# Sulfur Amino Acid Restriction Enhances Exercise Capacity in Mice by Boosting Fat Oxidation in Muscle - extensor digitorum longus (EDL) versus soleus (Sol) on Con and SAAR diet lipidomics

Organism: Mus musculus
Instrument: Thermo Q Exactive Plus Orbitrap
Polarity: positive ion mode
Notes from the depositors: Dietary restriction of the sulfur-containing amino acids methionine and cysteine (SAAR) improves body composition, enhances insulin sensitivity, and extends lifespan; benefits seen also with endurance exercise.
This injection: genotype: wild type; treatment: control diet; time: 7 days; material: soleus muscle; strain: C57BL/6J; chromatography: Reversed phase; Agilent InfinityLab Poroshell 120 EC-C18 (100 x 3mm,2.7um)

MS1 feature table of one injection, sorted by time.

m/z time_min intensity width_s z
457.286 10.99 7.9e5 8 1
526.483 10.99 6.0e5 18 1
440.446 10.99 2.9e5 13 -
423.419 11.01 9.3e5 13 1
375.181 11.01 8.7e5 11 1
305.247 11.01 3.3e5 39 -
402.321 11.01 3.1e5 8 -
457.367 11.01 2.5e5 77 -
544.391 11.01 2.4e5 8 -
822.563 11.04 8.9e5 17 1
407.387 11.08 9.5e5 11 1
528.498 11.08 2.5e5 18 -
820.547 11.11 7.0e5 23 1
312.325 11.11 5.0e5 8 -
810.491 11.11 3.7e5 11 1
329.247 11.11 3.5e5 13 -
452.445 11.11 2.9e5 11 -
616.448 11.13 1.2e6 10 1
596.509 11.13 1.0e6 10 1
772.547 11.13 4.6e5 13 1
602.433 11.13 4.0e5 8 1
814.558 11.13 3.8e5 11 1
630.464 11.13 3.7e5 10 1
430.352 11.13 3.4e5 10 -
628.448 11.13 3.1e5 8 -
552.534 11.13 2.9e5 34 -
551.326 11.13 2.8e5 8 -
379.356 11.13 2.8e5 90 -
386.379 11.15 3.5e5 11 -
383.315 11.15 3.5e5 13 -
421.439 11.15 2.8e5 14 1
358.307 11.18 6.8e5 8 -
331.299 11.18 4.8e5 70 1
376.318 11.18 3.3e5 8 -
341.283 11.18 2.9e5 53 1
468.382 11.18 2.8e5 8 -
760.112 11.18 2.6e5 10 -
593.942 11.18 2.6e5 29 -
336.325 11.20 2.5e6 8 1
571.354 11.20 1.4e6 34 1
319.299 11.20 6.5e5 11 1
505.461 11.20 4.2e5 17 1
580.433 11.22 7.8e5 10 1
343.299 11.22 4.7e5 86 1
435.419 11.27 1.8e6 11 1
658.459 11.27 3.9e5 32 -
552.483 11.29 8.2e5 10 1
776.231 11.32 1.4e6 10 1
409.403 11.34 4.2e5 16 1
824.543 11.34 2.6e5 44 1
447.430 11.36 2.4e6 8 1
459.430 11.36 1.1e6 10 1
433.414 11.36 9.9e5 10 1
459.416 11.36 9.7e5 10 1
524.539 11.36 7.6e5 10 1
536.539 11.36 7.0e5 10 1
382.307 11.36 6.8e5 10 -
489.427 11.36 6.6e5 10 1
482.492 11.36 6.1e5 10 1
461.445 11.36 5.5e5 8 1
510.524 11.36 4.3e5 10 1
405.383 11.36 4.2e5 8 1
467.445 11.36 4.0e5 11 -
719.644 11.36 3.4e5 8 1
524.503 11.39 1.1e6 16 1
642.209 11.39 7.0e5 8 1
822.527 11.39 2.7e5 14 1
298.310 11.41 1.3e6 10 1
594.581 11.41 9.6e5 13 1
884.542 11.41 4.1e5 10 1
792.574 11.41 3.9e5 25 1
580.565 11.41 3.5e5 16 1
608.597 11.41 3.4e5 17 1
836.542 11.41 2.9e5 11 1
507.476 11.43 1.3e6 14 1
492.404 11.48 1.9e6 11 1
429.239 11.48 8.0e5 10 1
450.357 11.48 7.5e5 11 1
850.594 11.48 5.5e5 10 1
449.336 11.48 5.3e5 10 1
261.148 11.48 3.8e5 10 -
802.594 11.48 3.1e5 11 1
453.466 11.48 2.7e5 10 -
372.325 11.48 2.7e5 10 -
496.434 11.48 2.4e5 10 -
408.325 11.50 1.2e6 10 1
508.456 11.50 7.6e5 10 1
495.430 11.50 3.6e5 11 -
357.299 11.50 3.3e5 10 -
400.341 11.50 2.5e5 10 -
391.530 11.50 2.4e5 13 -
480.367 11.50 2.4e5 13 -
444.367 11.53 3.8e5 17 -
596.222 11.53 2.4e5 8 -
783.573 11.55 4.4e5 8 1
393.296 11.57 7.5e5 10 1
470.420 11.57 5.7e5 10 1
259.190 11.57 3.1e5 10 -
458.419 11.57 2.5e5 10 -
416.372 11.60 2.9e5 10 -
378.229 11.62 1.6e6 10 -
582.545 11.65 3.8e5 26 1
374.326 11.65 2.9e5 10 -
312.325 11.69 1.7e6 18 1
808.547 11.69 5.7e5 10 1
464.430 11.69 5.3e5 10 -
320.175 11.69 3.7e5 10 -
360.167 11.69 3.2e5 9 -
519.513 11.72 3.8e5 11 1
361.345 11.72 2.8e5 55 -
658.292 11.72 2.7e5 9 -
367.356 11.74 5.1e5 54 -
818.589 11.77 9.9e5 24 1
575.304 11.77 6.6e5 10 1
662.409 11.77 3.4e5 9 1
386.341 11.79 2.7e5 14 1
542.477 11.81 5.1e5 14 1
874.566 11.84 6.0e5 10 1
345.314 11.84 4.2e5 83 -
385.345 11.84 4.2e5 10 1
453.429 11.84 3.0e5 11 -
390.278 11.88 2.0e6 13 -
479.243 11.88 9.3e5 14 1
383.399 11.88 7.8e5 10 1
838.558 11.88 6.9e5 14 1
750.599 11.88 5.8e5 15 1
552.534 11.88 4.1e5 34 1
379.320 11.88 3.6e5 10 1
494.565 11.88 2.7e5 10 -
875.212 11.91 1.9e6 10 1
437.446 11.91 7.6e5 10 1
374.341 11.91 7.2e5 10 1
303.304 11.91 4.7e5 11 1
477.383 11.91 4.6e5 11 -
873.217 11.91 3.0e5 10 -
614.597 11.93 5.0e5 11 -
473.317 11.93 4.7e5 10 1
560.422 11.93 2.5e5 7 -
576.417 11.95 4.0e5 7 -
420.404 11.95 2.9e5 8 -
642.629 11.98 1.3e6 10 1
489.312 11.98 5.7e5 10 1
381.372 11.98 5.2e5 36 1
698.661 12.00 1.7e6 14 1
717.613 12.00 7.5e5 21 1
252.021 12.00 2.8e5 11 -
658.292 12.00 2.6e5 7 -
331.157 12.02 2.4e6 10 1
964.614 12.02 1.8e6 10 1
478.316 12.02 1.3e6 18 -
357.314 12.02 7.6e5 61 -
444.368 12.02 7.2e5 8 -
359.330 12.02 7.2e5 58 -
950.634 12.02 6.9e5 8 1
531.280 12.02 6.6e5 11 1
259.169 12.02 3.6e5 15 -
484.377 12.02 3.0e5 13 -
332.156 12.02 2.8e5 8 -
548.307 12.02 2.7e5 11 -
698.285 12.02 2.4e5 10 -
553.262 12.05 1.5e6 8 1
969.569 12.05 9.6e5 8 1
449.323 12.05 8.0e5 8 1
376.297 12.05 7.9e5 8 -
568.529 12.05 5.2e5 15 1
513.270 12.05 5.0e5 12 1
517.459 12.05 4.3e5 10 -
955.589 12.05 4.2e5 8 1
266.172 12.05 4.1e5 14 -
355.299 12.05 4.1e5 145 1
774.563 12.05 3.2e5 11 1
717.552 12.05 3.2e5 11 -
840.572 12.05 2.9e5 10 1
445.328 12.05 2.8e5 6 -
820.547 12.05 2.5e5 11 -
882.244 12.05 2.4e5 12 -
704.633 12.07 2.1e6 11 1
848.579 12.07 1.4e6 11 1
423.213 12.07 1.4e6 12 1
850.250 12.07 1.3e6 10 1
888.572 12.07 1.3e6 8 1
393.297 12.07 1.1e6 12 1
421.328 12.07 9.9e5 8 1
483.271 12.07 9.7e5 14 -
707.605 12.07 9.1e5 10 1
363.156 12.07 9.1e5 10 1
702.507 12.07 7.8e5 10 1
451.339 12.07 6.8e5 8 -
739.574 12.07 6.7e5 8 1
842.590 12.07 6.5e5 10 1
465.369 12.07 5.9e5 10 -
363.286 12.07 5.5e5 10 -
762.128 12.07 5.3e5 14 1
471.213 12.07 5.2e5 11 1
864.572 12.07 4.8e5 7 1
460.363 12.07 4.8e5 11 -
724.488 12.07 4.6e5 8 1
332.292 12.07 4.0e5 10 -
451.354 12.07 4.0e5 10 -
751.631 12.07 3.9e5 8 1
433.292 12.07 3.8e5 10 -
487.375 12.07 3.5e5 10 -
411.346 12.07 3.3e5 12 -
479.349 12.07 3.3e5 10 -
467.205 12.07 3.3e5 10 -
463.136 12.07 3.2e5 10 -
553.389 12.07 3.1e5 11 -
427.356 12.07 3.0e5 98 -
465.318 12.07 2.9e5 8 -
721.584 12.07 2.9e5 11 -
803.542 12.07 2.8e5 11 -
449.337 12.07 2.8e5 11 -
381.166 12.07 2.7e5 18 -
304.260 12.07 2.7e5 10 -
517.255 12.07 2.6e5 10 -
467.349 12.07 2.6e5 11 -
397.307 12.07 2.5e5 10 -
506.360 12.07 2.5e5 6 -
585.240 12.09 1.4e6 10 1
822.186 12.09 1.1e6 12 1
822.563 12.09 9.1e5 12 1
800.579 12.09 8.8e5 8 1
463.354 12.09 7.8e5 11 1
590.195 12.09 6.1e5 7 -
321.239 12.09 6.0e5 11 -
407.312 12.09 6.0e5 11 1
447.381 12.09 5.8e5 11 1
870.561 12.09 5.3e5 10 1
377.301 12.09 5.1e5 10 -
439.356 12.09 4.8e5 38 1
399.346 12.09 3.5e5 11 -
433.365 12.09 3.5e5 11 -
358.308 12.09 3.2e5 10 -
293.208 12.09 3.1e5 11 -
678.298 12.09 2.9e5 6 -
435.344 12.09 2.9e5 11 -
481.364 12.09 2.7e5 10 -
844.546 12.09 2.6e5 14 -
824.543 12.12 8.2e5 15 1
697.525 12.12 7.3e5 7 1
466.258 12.12 6.2e5 17 1
499.093 12.12 6.2e5 10 -
329.242 12.12 6.2e5 14 -
465.466 12.12 5.6e5 11 1
359.204 12.12 5.1e5 84 -
846.525 12.12 4.3e5 10 1
482.493 12.12 4.2e5 12 1
385.245 12.12 4.1e5 8 -
501.090 12.12 4.0e5 8 3
966.723 12.12 4.0e5 14 1
570.545 12.12 3.8e5 11 1
526.316 12.12 3.8e5 15 1
645.469 12.12 3.5e5 10 1
355.320 12.12 3.2e5 8 -
417.336 12.12 2.9e5 8 -
405.372 12.12 2.5e5 84 -
533.884 12.12 2.4e5 17 -
675.543 12.14 1.7e6 10 1
418.258 12.14 1.3e6 67 1
365.302 12.14 5.8e5 15 1
990.723 12.14 4.2e5 14 1
417.372 12.14 3.9e5 80 -
640.514 12.14 3.6e5 11 -
512.300 12.14 3.4e5 34 1
418.222 12.14 3.0e5 15 -
326.341 12.14 2.8e5 10 -
790.537 12.14 2.5e5 22 -
419.387 12.14 2.5e5 91 -
449.435 12.19 5.5e5 13 1
367.155 12.19 4.1e5 8 -
623.385 12.19 3.4e5 10 1
466.461 12.19 2.6e5 13 -
716.228 12.21 5.8e5 11 1
676.303 12.21 2.8e5 10 -
724.728 12.23 5.6e5 10 1
736.728 12.23 2.9e5 8 1
705.552 12.26 4.6e5 8 1
902.574 12.26 3.4e5 10 1
353.304 12.26 2.6e5 10 -
608.464 12.28 1.7e6 10 1
764.542 12.28 5.5e5 10 1
488.394 12.28 4.4e5 10 1
806.532 12.28 4.2e5 21 1
575.502 12.28 3.8e5 10 1
486.357 12.28 3.1e5 10 1
458.383 12.28 2.6e5 15 -
678.506 12.30 2.6e6 10 1
702.647 12.30 1.2e6 13 1
464.373 12.30 7.3e5 45 1
354.372 12.30 3.4e5 10 -
547.508 12.30 2.7e5 18 1
700.488 12.30 2.4e5 10 1
756.696 12.33 1.7e6 11 1
715.645 12.33 1.7e6 10 1
639.581 12.33 1.1e6 10 1
758.713 12.33 9.9e5 14 1
730.681 12.33 9.8e5 11 1
595.940 12.33 9.5e5 24 1
461.398 12.33 7.2e5 10 1
674.618 12.33 6.6e5 10 1
506.420 12.33 4.4e5 27 1
739.645 12.33 4.4e5 11 1
802.702 12.33 3.5e5 10 1
441.372 12.35 1.6e6 58 1
535.883 12.35 1.1e6 30 1
555.889 12.35 1.1e6 17 1
518.420 12.35 6.5e5 15 1
441.297 12.35 4.4e5 36 1
657.993 12.35 4.0e5 17 1
670.241 12.35 3.6e5 7 1
505.351 12.35 3.4e5 7 -
453.477 12.35 3.3e5 11 1
593.942 12.35 3.2e5 32 -
431.387 12.35 3.1e5 83 1
465.477 12.35 2.9e5 8 -
414.410 12.35 2.8e5 11 -
284.294 12.35 2.5e5 10 -
691.313 12.35 2.4e5 8 -
910.543 12.35 2.4e5 11 1
477.466 12.37 1.5e6 11 1
728.521 12.37 1.1e6 20 1
393.335 12.37 3.9e5 10 -
463.377 12.40 9.0e5 10 1
531.474 12.40 4.9e5 10 1
605.299 12.40 4.2e5 10 1
492.404 12.40 4.1e5 44 1
509.492 12.42 4.1e5 10 1
526.519 12.42 2.6e5 11 -
487.461 12.44 1.9e6 8 1
566.550 12.44 9.7e5 16 1
752.521 12.44 6.4e5 11 1
723.540 12.44 5.8e5 13 1
528.477 12.44 3.5e5 41 -
753.722 12.44 2.7e5 7 -
468.477 12.44 2.4e5 18 -
446.408 12.44 2.4e5 13 -
461.446 12.47 1.9e6 8 1
489.477 12.47 1.6e6 10 1
775.709 12.47 1.4e6 18 1
410.338 12.47 8.6e5 10 1
566.586 12.47 7.9e5 10 1
636.628 12.47 7.6e5 14 -
433.414 12.47 7.2e5 8 1
838.558 12.47 6.9e5 11 1
549.523 12.47 5.8e5 16 1
578.586 12.47 5.6e5 11 1
501.463 12.47 5.4e5 10 1
524.539 12.47 4.2e5 10 1
451.450 12.47 3.0e5 17 1
834.527 12.47 3.0e5 23 1
622.612 12.47 2.5e5 18 1
992.739 12.49 4.3e5 25 -
552.571 12.49 3.7e5 10 1
650.644 12.49 3.6e5 14 1
530.493 12.49 3.5e5 28 1
445.367 12.51 1.2e6 13 1
980.645 12.51 9.9e5 8 1
443.387 12.54 1.3e6 53 1
381.314 12.56 2.6e5 10 -
663.639 12.58 1.1e6 14 1
624.592 12.58 2.9e5 24 -
726.503 12.61 5.5e5 13 1
721.584 12.61 5.0e5 8 1
780.754 12.61 3.8e5 56 -
425.339 12.61 2.9e5 11 1
428.373 12.61 2.9e5 10 -
993.742 12.61 2.7e5 24 -
802.537 12.63 2.8e6 10 1
647.422 12.65 1.2e6 14 1
752.537 12.65 5.9e5 11 1
682.459 12.65 5.2e5 10 1
665.432 12.65 4.8e5 10 1
472.399 12.65 4.7e5 14 -
939.594 12.65 3.8e5 10 1
711.540 12.65 3.4e5 10 1
676.302 12.65 2.6e5 10 -
461.398 12.68 6.2e5 10 1
423.361 12.68 5.0e5 21 1
764.536 12.68 3.3e5 10 1
770.712 12.70 1.2e6 15 1
782.712 12.70 7.1e5 11 1
383.330 12.70 6.8e5 32 1
705.589 12.70 5.3e5 13 1
353.341 12.70 4.6e5 13 1
728.665 12.70 4.2e5 14 1
741.661 12.70 3.5e5 15 1
741.551 12.72 4.7e5 8 1
506.362 12.72 3.5e5 8 1
488.394 12.72 3.1e5 10 -
790.535 12.72 2.6e5 29 1
522.597 12.75 1.1e6 10 1
431.351 12.75 7.3e5 10 1
760.691 12.75 2.7e5 42 -
577.518 12.77 2.9e6 10 1
698.454 12.77 2.3e6 10 1
749.531 12.77 1.4e6 10 1
681.427 12.77 1.4e6 10 1
411.361 12.77 1.2e6 11 1
768.531 12.77 1.0e6 8 1
771.513 12.77 8.3e5 10 1
